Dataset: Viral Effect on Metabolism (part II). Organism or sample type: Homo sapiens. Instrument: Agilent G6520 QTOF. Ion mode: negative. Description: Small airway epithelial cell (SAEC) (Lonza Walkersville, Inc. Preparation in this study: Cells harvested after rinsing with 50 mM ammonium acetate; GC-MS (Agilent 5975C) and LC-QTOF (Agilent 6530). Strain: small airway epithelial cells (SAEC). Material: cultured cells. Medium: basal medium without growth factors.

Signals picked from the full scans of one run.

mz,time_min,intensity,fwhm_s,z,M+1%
431.273,18.59,1.0e3,54,-,-
608.381,18.59,9.3e2,174,-,-
312.986,18.59,7.5e2,67,-,-
389.264,18.61,7.7e2,34,-,-
583.343,18.63,1.3e3,22,-,-
432.266,18.64,1.3e3,65,-,-
409.278,18.64,1.2e3,42,-,-
347.209,18.64,1.0e3,11,-,-
565.324,18.66,9.4e2,48,-,-
232.177,18.66,8.9e2,35,-,-
463.289,18.68,1.4e3,22,-,-
415.282,18.68,1.1e3,11,-,-
132.996,18.68,1.0e3,79,-,-
318.147,18.68,8.3e2,17,-,-
365.232,18.69,1.5e3,55,-,-
625.402,18.69,8.1e2,12,-,-
358.876,18.69,8.1e2,13,-,-
176.977,18.69,7.4e2,22,-,-
253.019,18.71,1.5e3,6,-,-
489.279,18.71,1.2e3,8,-,-
116.999,18.71,7.9e2,36,-,-
419.274,18.73,9.9e2,27,-,-
301.234,18.76,7.7e2,54,-,-
210.919,18.78,1.5e3,41,-,-
463.020,18.78,1.4e3,11,-,-
339.031,18.78,7.4e2,13,-,-
448.001,18.79,1.3e3,14,-,-
475.299,18.83,1.1e3,17,-,-
451.311,18.83,8.7e2,41,-,-
445.289,18.83,7.9e2,8,-,-
490.303,18.84,8.0e2,40,-,-
253.069,18.84,7.4e2,8,-,-
625.396,18.86,7.5e2,43,-,-
610.347,18.88,7.4e2,17,-,-
609.352,18.89,1.4e3,63,-,-
276.222,18.91,1.5e3,153,-,-
489.286,18.91,1.1e3,6,-,-
566.317,18.91,7.6e2,44,-,-
112.984,18.93,7.8e2,25,-,-
261.127,18.93,7.6e2,9,-,-
214.916,18.94,8.0e2,20,-,-
330.989,18.94,7.5e2,22,-,-
489.281,18.96,1.2e3,17,-,-
209.069,18.96,1.1e3,27,-,-
389.267,18.96,8.1e2,47,-,-
352.854,18.96,7.8e2,33,-,-
415.281,18.96,7.5e2,15,-,-
565.319,18.99,9.4e2,20,-,-
116.071,19.01,8.9e2,15,-,-
196.993,19.01,8.7e2,21,-,-
463.284,19.03,1.6e3,13,-,-
235.182,19.03,1.0e3,15,-,-
474.283,19.03,8.6e2,22,-,-
420.254,19.03,7.7e2,19,-,-
61.988,19.03,7.5e2,23,-,-
517.280,19.03,7.4e2,24,-,-
436.281,19.04,7.9e2,27,-,-
591.336,19.06,1.5e3,233,-,-
463.294,19.06,1.3e3,9,1,47
188.938,19.06,8.7e2,30,-,-
192.071,19.06,7.8e2,10,-,-
235.179,19.08,1.0e3,16,-,-
477.331,19.09,1.1e3,44,-,-
624.410,19.09,9.0e2,8,-,-
232.178,19.09,8.9e2,9,-,-
173.077,19.09,7.9e2,45,-,-
365.237,19.11,1.5e3,12,-,-
409.280,19.11,1.2e3,46,-,-
209.070,19.11,9.3e2,21,-,-
445.289,19.11,8.4e2,44,-,-
198.956,19.14,1.3e3,41,-,-
278.154,19.14,8.9e2,10,-,-
232.176,19.14,7.5e2,23,-,-
592.335,19.16,8.3e2,36,-,-
271.023,19.16,7.5e2,8,-,-
463.290,19.18,1.4e3,54,-,-
418.249,19.19,8.9e2,89,-,-
609.351,19.21,1.5e3,59,-,-
261.128,19.21,7.9e2,63,-,-
301.236,19.21,7.8e2,7,-,-
192.902,19.23,1.2e3,31,-,-
304.170,19.23,1.1e3,76,-,-
196.995,19.24,9.9e2,24,-,-
419.267,19.24,9.7e2,11,-,-
291.215,19.24,9.4e2,62,-,-
621.358,19.24,8.1e2,42,-,-
584.339,19.24,7.7e2,13,-,-
477.334,19.26,1.1e3,19,-,-
365.236,19.28,1.4e3,13,-,-
391.249,19.28,1.2e3,9,-,-
605.996,19.28,1.0e3,147,-,-
432.266,19.29,1.3e3,38,-,-
451.316,19.29,7.5e2,12,-,-
235.181,19.31,1.1e3,109,-,-
419.275,19.31,1.1e3,20,-,-
460.314,19.31,9.9e2,10,-,-
706.993,19.31,7.5e2,26,-,-
489.275,19.33,1.2e3,20,-,-
176.979,19.33,8.1e2,8,-,-
269.245,19.33,7.4e2,21,-,-
